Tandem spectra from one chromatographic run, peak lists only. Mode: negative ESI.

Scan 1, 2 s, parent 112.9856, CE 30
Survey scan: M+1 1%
strong (>30%): 68.995 84.972
medium (5-30%): 60.998 68.893

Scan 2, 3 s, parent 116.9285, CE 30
strong (>30%): 50.780 56.074 61.960 70.408 91.274 97.439 102.305 103.874 105.153 106.584

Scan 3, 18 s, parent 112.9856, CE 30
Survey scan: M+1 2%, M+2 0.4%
strong (>30%): 69.284 69.288 96.692 97.438

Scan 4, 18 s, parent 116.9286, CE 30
strong (>30%): 69.205 69.209 93.060 97.438

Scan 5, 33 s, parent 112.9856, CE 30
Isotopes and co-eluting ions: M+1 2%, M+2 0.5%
strong (>30%): 59.094 69.507 69.510 82.073 97.440

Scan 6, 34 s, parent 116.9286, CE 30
strong (>30%): 51.266 91.306 97.437

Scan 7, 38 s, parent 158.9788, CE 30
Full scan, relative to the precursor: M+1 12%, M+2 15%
strong (>30%): 102.989 130.984
medium (5-30%): 131.985
weak (<5%): 86.994 103.989 158.979

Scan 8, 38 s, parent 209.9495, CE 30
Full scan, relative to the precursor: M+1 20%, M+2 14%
strong (>30%): 61.988 209.949
medium (5-30%): 69.260 97.440
weak (<5%): 99.177 137.508 180.353 185.771 197.917 201.341

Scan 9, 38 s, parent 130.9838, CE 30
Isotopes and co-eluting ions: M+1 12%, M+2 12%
strong (>30%): 57.540 69.765 92.004

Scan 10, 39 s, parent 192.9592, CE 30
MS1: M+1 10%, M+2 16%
strong (>30%): 61.988 164.964
medium (5-30%): 192.959
weak (<5%): 64.990 78.959 165.964

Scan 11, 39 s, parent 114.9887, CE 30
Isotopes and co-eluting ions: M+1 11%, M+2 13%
strong (>30%): 68.192 97.438
medium (5-30%): 50.279 61.112 64.646 97.444 103.948

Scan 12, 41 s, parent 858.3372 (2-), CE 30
strong (>30%): 196.073 835.309 835.810 836.336
medium (5-30%): 125.024 179.045 179.056 214.084 221.067
weak (<5%): 161.046

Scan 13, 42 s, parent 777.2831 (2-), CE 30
strong (>30%): 754.280 754.781
medium (5-30%): 113.036 125.024 179.042 179.056 196.073 214.084 469.204 755.283

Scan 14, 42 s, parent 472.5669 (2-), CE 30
strong (>30%): 78.959 96.970 223.002 241.012 300.049 403.065
medium (5-30%): 180.991 199.001 204.991 542.069

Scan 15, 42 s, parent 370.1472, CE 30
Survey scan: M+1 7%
strong (>30%): 61.988 145.098 307.151 370.144
medium (5-30%): 275.103

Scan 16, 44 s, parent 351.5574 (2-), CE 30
strong (>30%): 78.959 112.986 250.017 301.033 351.557
medium (5-30%): 96.970 168.991 189.996 241.012 283.110

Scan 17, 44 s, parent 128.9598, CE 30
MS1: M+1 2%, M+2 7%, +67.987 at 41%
strong (>30%): 68.893 87.052 97.439
medium (5-30%): 50.024

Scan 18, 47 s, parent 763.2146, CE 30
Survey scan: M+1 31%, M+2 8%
strong (>30%): 78.959 96.970 763.214
medium (5-30%): 179.056
weak (<5%): 89.024 101.024 161.046 221.067 341.109 383.120

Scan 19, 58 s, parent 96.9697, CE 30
strong (>30%): 78.959
medium (5-30%): 96.970
weak (<5%): 79.957

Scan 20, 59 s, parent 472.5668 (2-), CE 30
strong (>30%): 78.959 96.970 117.019 241.012 300.049 403.065
medium (5-30%): 89.025 180.991 223.002 542.068

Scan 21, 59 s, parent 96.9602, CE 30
strong (>30%): 78.959 96.960
weak (<5%): 79.957

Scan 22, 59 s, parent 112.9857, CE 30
strong (>30%): 68.397 70.280 70.842 80.054 93.463 97.440

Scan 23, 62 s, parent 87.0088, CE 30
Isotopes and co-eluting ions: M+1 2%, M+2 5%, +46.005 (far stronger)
strong (>30%): 87.009
medium (5-30%): 52.764 60.884

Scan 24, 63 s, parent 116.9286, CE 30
strong (>30%): 102.484 105.623

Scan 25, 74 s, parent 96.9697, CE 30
strong (>30%): 78.959
medium (5-30%): 96.970

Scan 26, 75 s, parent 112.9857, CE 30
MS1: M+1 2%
strong (>30%): 58.306 70.078 70.776 74.079 100.527

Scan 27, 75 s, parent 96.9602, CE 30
strong (>30%): 78.959 96.960

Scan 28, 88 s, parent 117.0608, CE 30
strong (>30%): 58.604 59.335 70.615 74.656 74.981 80.692 93.736 93.790 101.899 107.237

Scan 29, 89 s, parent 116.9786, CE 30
strong (>30%): 67.799 70.612 104.331 113.309

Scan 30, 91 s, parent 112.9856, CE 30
strong (>30%): 69.178 69.181 75.029 87.122 97.437 97.442 110.820

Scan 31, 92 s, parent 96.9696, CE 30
strong (>30%): 78.959
medium (5-30%): 96.969

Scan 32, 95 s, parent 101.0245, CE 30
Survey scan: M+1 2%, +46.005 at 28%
strong (>30%): 52.858 65.562 80.319

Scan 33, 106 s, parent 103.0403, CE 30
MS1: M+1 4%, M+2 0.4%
strong (>30%): 54.025

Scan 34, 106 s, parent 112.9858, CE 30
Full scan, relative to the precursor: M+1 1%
strong (>30%): 91.167

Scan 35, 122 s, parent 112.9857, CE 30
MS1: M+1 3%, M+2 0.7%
strong (>30%): 59.572 68.378 68.925 82.497

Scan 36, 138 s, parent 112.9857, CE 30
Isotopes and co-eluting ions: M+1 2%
strong (>30%): 56.018 58.387 60.715 61.803 68.391 70.072 110.234

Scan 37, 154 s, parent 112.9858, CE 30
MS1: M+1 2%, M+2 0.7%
strong (>30%): 53.238 70.074 87.542 94.499

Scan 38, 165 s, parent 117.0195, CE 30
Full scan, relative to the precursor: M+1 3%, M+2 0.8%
strong (>30%): 82.446

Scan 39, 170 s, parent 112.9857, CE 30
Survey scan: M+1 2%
strong (>30%): 70.074 81.623

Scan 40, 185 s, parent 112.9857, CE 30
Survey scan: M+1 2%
strong (>30%): 66.834 70.489 78.316 101.464

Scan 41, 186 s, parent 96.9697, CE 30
strong (>30%): 78.959
medium (5-30%): 96.970
weak (<5%): 79.957

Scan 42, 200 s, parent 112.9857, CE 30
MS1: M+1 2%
strong (>30%): 55.006 72.069 102.892 109.953

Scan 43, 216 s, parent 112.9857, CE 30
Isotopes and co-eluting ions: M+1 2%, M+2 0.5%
strong (>30%): 63.792 70.992 88.812 105.158

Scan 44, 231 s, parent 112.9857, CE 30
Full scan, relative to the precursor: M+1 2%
strong (>30%): 54.047 59.795 87.883

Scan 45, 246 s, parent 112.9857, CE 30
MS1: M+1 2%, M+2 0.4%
strong (>30%): 50.660 57.928 59.109 60.664 69.087 78.172 86.835 97.439

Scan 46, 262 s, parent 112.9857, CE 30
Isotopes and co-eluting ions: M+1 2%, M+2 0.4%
strong (>30%): 68.244 97.441
medium (5-30%): 51.738 59.587 63.600 108.434

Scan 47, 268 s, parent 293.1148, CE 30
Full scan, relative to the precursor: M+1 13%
strong (>30%): 127.051 128.035 145.062 164.072 293.112
medium (5-30%): 101.071 109.040 147.045 257.094 275.105

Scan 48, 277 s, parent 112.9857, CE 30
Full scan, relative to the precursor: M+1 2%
strong (>30%): 68.802 73.030 78.045 78.324 90.063 97.441 104.343

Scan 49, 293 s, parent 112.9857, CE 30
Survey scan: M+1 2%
strong (>30%): 53.274 59.090 85.828

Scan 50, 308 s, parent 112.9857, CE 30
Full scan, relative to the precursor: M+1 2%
strong (>30%): 68.576 97.439
medium (5-30%): 63.316 105.176

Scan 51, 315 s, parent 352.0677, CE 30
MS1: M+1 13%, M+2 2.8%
strong (>30%): 61.988

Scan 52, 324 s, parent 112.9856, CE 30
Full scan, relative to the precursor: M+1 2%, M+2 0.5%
strong (>30%): 58.744 61.264 64.716 68.257 83.497 87.885

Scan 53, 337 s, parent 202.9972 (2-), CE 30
strong (>30%): 170.999 202.997 206.999
medium (5-30%): 68.639 97.439 107.037 196.992 205.992 234.995 238.989

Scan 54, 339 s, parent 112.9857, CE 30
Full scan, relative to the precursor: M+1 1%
strong (>30%): 62.605 79.342 84.660 97.439 102.536 103.535

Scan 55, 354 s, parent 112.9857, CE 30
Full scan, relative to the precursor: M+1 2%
strong (>30%): 52.162 72.770 79.972 89.969 108.629

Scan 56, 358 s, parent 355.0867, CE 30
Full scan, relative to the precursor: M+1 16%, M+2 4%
strong (>30%): 61.988
weak (<5%): 295.082

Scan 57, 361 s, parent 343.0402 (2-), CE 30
strong (>30%): 59.014 71.014 89.024 113.024 173.997 253.008 268.038 269.045 383.076 463.031

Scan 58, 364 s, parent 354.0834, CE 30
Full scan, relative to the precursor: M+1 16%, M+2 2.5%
strong (>30%): 61.988

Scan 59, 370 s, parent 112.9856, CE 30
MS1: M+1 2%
strong (>30%): 68.658 97.441
medium (5-30%): 62.170 63.507 65.474 69.101 73.686 96.079

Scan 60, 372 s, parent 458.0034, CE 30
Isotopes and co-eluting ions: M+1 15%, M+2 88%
strong (>30%): 61.988
weak (<5%): 68.001 68.079

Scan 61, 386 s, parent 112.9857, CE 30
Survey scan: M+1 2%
strong (>30%): 68.550 97.439
medium (5-30%): 52.647 58.537 65.369 79.029 79.887

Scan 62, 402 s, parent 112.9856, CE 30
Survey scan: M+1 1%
strong (>30%): 65.345 71.216 71.651 74.948 96.062

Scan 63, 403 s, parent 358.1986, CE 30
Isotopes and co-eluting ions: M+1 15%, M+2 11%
strong (>30%): 130.087 166.087 323.161 340.188 358.202
medium (5-30%): 98.025 113.036 131.090 225.160 324.165

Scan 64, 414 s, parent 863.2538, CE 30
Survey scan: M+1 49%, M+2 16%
strong (>30%): 311.056 431.098
medium (5-30%): 283.061 312.059 341.067 432.101
weak (<5%): 284.065 311.019 323.057

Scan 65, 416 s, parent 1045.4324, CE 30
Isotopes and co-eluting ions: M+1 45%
strong (>30%): 311.056 431.098 613.286
medium (5-30%): 99.009 283.061 341.067 432.101 614.290
weak (<5%): 113.024 312.060

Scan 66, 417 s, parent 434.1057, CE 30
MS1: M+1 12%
strong (>30%): 314.064 434.106
medium (5-30%): 283.060 284.064 285.066 286.069 311.056 312.059 313.062 344.075

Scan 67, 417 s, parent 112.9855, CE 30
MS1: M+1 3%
strong (>30%): 62.467 97.440 101.827 107.338

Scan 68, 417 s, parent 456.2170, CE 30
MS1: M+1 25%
strong (>30%): 369.185 456.217
medium (5-30%): 222.096 240.106 307.185 323.180 351.173 370.188
weak (<5%): 239.098 308.167

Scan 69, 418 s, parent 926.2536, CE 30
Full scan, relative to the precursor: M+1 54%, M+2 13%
strong (>30%): 311.056 431.098
medium (5-30%): 283.061 312.059 432.101
weak (<5%): 258.116 294.295 341.067 632.411 772.593

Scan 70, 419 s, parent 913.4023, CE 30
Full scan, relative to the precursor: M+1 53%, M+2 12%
strong (>30%): 311.056 431.098
medium (5-30%): 283.061 312.059 341.067 432.102
weak (<5%): 311.019 404.212 772.697 854.147

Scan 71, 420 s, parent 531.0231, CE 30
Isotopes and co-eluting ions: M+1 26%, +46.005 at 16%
strong (>30%): 366.991 424.997 487.034 517.006 531.023
medium (5-30%): 338.996 364.977 382.984 397.001 410.982

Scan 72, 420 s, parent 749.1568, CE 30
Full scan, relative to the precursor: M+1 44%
strong (>30%): 273.040 317.030
medium (5-30%): 311.055 318.033 431.098
weak (<5%): 205.051 255.030 274.044 299.020 316.998

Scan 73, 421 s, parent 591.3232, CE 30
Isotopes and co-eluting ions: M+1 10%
strong (>30%): 70.410 79.461 82.526 97.439 125.024 133.688 162.874 187.484 187.722 212.154

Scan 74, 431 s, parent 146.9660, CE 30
strong (>30%): 61.988
medium (5-30%): 102.949 123.946
weak (<5%): 87.925

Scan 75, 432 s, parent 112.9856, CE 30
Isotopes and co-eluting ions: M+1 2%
strong (>30%): 97.440
medium (5-30%): 51.743 63.382 65.208 76.734 86.109 95.547 106.856 108.384

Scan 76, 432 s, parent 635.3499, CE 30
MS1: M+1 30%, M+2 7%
strong (>30%): 61.988 64.012 165.874 264.712 317.024

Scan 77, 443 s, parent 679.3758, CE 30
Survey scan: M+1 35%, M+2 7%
strong (>30%): 61.988
medium (5-30%): 60.051 109.980 180.973 482.423

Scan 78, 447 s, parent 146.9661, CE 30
strong (>30%): 61.988
medium (5-30%): 87.925 102.949 123.946
weak (<5%): 58.959

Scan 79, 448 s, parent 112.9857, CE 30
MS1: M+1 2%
strong (>30%): 67.990 67.994 97.439
medium (5-30%): 80.218 97.852

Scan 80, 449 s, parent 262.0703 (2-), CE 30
strong (>30%): 262.070
medium (5-30%): 67.875 96.960
weak (<5%): 67.879 79.957 97.438 120.012 142.411 204.068 427.179

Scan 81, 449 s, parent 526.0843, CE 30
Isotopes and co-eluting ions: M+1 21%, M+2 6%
strong (>30%): 463.088
medium (5-30%): 151.003 316.022 317.030 464.092
weak (<5%): 130.087 137.024 273.881 355.768 446.192

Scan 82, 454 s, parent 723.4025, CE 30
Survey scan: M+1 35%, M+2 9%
strong (>30%): 61.988
medium (5-30%): 87.089 243.030 330.156

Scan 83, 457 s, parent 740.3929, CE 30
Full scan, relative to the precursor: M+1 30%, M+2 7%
strong (>30%): 61.988

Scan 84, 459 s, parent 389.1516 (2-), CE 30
strong (>30%): 96.960 389.151
medium (5-30%): 68.184 278.606 279.613 460.254
weak (<5%): 97.439 279.108 461.257 681.340

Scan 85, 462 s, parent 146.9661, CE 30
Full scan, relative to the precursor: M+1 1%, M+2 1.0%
strong (>30%): 61.988
medium (5-30%): 102.949
weak (<5%): 82.871 87.925 90.933 123.946

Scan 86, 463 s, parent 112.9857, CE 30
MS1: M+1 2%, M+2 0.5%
strong (>30%): 53.137 55.845 87.273

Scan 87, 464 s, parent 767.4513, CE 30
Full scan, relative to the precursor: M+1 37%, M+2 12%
strong (>30%): 61.988 689.978
medium (5-30%): 70.894 204.242 239.122

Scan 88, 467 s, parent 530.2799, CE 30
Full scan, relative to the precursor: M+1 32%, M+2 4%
strong (>30%): 530.280
medium (5-30%): 58.923
weak (<5%): 58.919 292.221 392.333

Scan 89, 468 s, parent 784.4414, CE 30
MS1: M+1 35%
strong (>30%): 61.988

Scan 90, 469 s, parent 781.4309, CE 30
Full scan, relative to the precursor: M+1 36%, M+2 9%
strong (>30%): 64.937 238.946 259.845 333.266 523.025 695.211 772.277

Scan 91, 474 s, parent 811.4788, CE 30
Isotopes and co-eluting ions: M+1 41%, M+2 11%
strong (>30%): 61.988 97.439
medium (5-30%): 61.670 176.447 193.288 222.848 316.501 381.508

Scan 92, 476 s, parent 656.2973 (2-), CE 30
strong (>30%): 633.294 633.796
medium (5-30%): 101.024 113.024 161.046 552.268 634.297 1105.564 1106.571
weak (<5%): 131.035

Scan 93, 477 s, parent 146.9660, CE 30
strong (>30%): 61.988
medium (5-30%): 87.925 102.949
weak (<5%): 58.959 74.102 106.010 123.946 143.090

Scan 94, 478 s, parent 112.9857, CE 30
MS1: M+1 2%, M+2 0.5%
strong (>30%): 68.161 68.165 97.440
medium (5-30%): 62.554 82.507 96.653 101.077

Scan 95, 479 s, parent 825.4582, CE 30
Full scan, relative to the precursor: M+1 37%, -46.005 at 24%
strong (>30%): 60.966 61.988 241.136 285.125 445.653 474.963 520.005 583.255 584.590

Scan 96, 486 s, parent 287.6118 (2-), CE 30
strong (>30%): 96.960 287.612
medium (5-30%): 478.264
weak (<5%): 68.627 79.957 97.438 140.502 209.046 229.425 479.267

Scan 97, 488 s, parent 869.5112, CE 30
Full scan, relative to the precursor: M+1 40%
strong (>30%): 402.833 452.831 549.272 754.463 772.744

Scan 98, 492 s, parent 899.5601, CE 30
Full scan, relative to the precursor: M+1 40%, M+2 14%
strong (>30%): 116.992 118.893 214.944 325.311 347.310 484.518 520.910 564.240 590.809 772.678

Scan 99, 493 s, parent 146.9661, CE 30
strong (>30%): 61.988
medium (5-30%): 102.949
weak (<5%): 58.959 87.925 90.934

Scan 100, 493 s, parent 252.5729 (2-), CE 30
strong (>30%): 79.957 252.572 262.112
medium (5-30%): 96.960 121.029 263.114 425.187
weak (<5%): 80.965 103.920 368.464

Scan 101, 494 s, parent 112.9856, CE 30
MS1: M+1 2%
strong (>30%): 68.578 97.437
medium (5-30%): 52.285 55.589 57.967 62.527 70.956 84.110 97.443

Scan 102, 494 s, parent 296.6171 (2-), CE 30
strong (>30%): 296.617
medium (5-30%): 96.960 496.273
weak (<5%): 68.572 68.577 97.442 102.727 122.976 497.277 562.690

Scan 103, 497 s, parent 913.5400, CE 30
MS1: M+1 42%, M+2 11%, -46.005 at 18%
strong (>30%): 233.762 321.975 388.782 707.004 772.588 880.688

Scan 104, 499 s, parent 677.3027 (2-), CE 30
strong (>30%): 1309.608 1310.613
medium (5-30%): 101.024 113.024 624.288 633.294 633.799 654.299 654.800 677.301

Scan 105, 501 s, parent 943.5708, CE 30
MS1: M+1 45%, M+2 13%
strong (>30%): 111.886 308.942 466.667 635.913 844.952

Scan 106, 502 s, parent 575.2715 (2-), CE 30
strong (>30%): 552.269 552.771
medium (5-30%): 85.030 101.024 113.024 553.274 943.530 944.535
weak (<5%): 161.046 811.468

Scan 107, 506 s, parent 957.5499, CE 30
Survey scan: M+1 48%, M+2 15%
strong (>30%): 177.152 320.740 327.915 468.817 678.963

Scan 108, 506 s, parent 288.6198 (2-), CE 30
strong (>30%): 288.620
medium (5-30%): 96.960 480.278
weak (<5%): 78.246 79.957 97.440 125.024 126.028 260.064 481.279

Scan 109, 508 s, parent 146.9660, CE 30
strong (>30%): 61.988
medium (5-30%): 102.949
weak (<5%): 58.959 87.925 123.946 146.966

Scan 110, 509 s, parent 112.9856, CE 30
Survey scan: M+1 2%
strong (>30%): 97.442
medium (5-30%): 52.851 74.610

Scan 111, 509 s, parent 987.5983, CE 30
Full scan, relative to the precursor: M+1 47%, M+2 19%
strong (>30%): 70.901 92.040 117.989 414.047 547.226 604.203 632.516 652.113 772.528

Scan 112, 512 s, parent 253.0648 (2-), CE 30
strong (>30%): 253.064
medium (5-30%): 67.932 79.957 80.965 96.960 97.437
weak (<5%): 103.920 262.111 339.128 409.171

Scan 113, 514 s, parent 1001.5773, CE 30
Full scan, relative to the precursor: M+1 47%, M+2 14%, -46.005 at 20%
strong (>30%): 79.872 82.920 353.361 772.576 772.708 777.172

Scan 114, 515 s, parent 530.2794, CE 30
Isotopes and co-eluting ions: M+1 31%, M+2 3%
strong (>30%): 530.279
medium (5-30%): 58.923
weak (<5%): 58.919 59.034 96.960 115.075 124.007 256.243 263.279

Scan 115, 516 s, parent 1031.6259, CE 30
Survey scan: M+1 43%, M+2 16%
strong (>30%): 555.278 650.965 772.660 986.701

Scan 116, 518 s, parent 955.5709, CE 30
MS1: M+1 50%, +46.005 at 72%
strong (>30%): 955.570
medium (5-30%): 72.993 101.024
weak (<5%): 75.009 105.056 771.976

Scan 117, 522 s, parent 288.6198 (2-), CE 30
strong (>30%): 288.619
medium (5-30%): 96.960 97.443 480.277
weak (<5%): 50.245 53.460 79.958 97.436 110.194 479.267

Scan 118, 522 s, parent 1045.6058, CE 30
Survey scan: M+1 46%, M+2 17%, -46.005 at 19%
strong (>30%): 106.144 252.739 328.794 351.181 555.417 674.688 722.635 772.208 858.123 960.912

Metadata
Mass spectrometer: Thermo Scientific Q Exactive Plus
MassIVE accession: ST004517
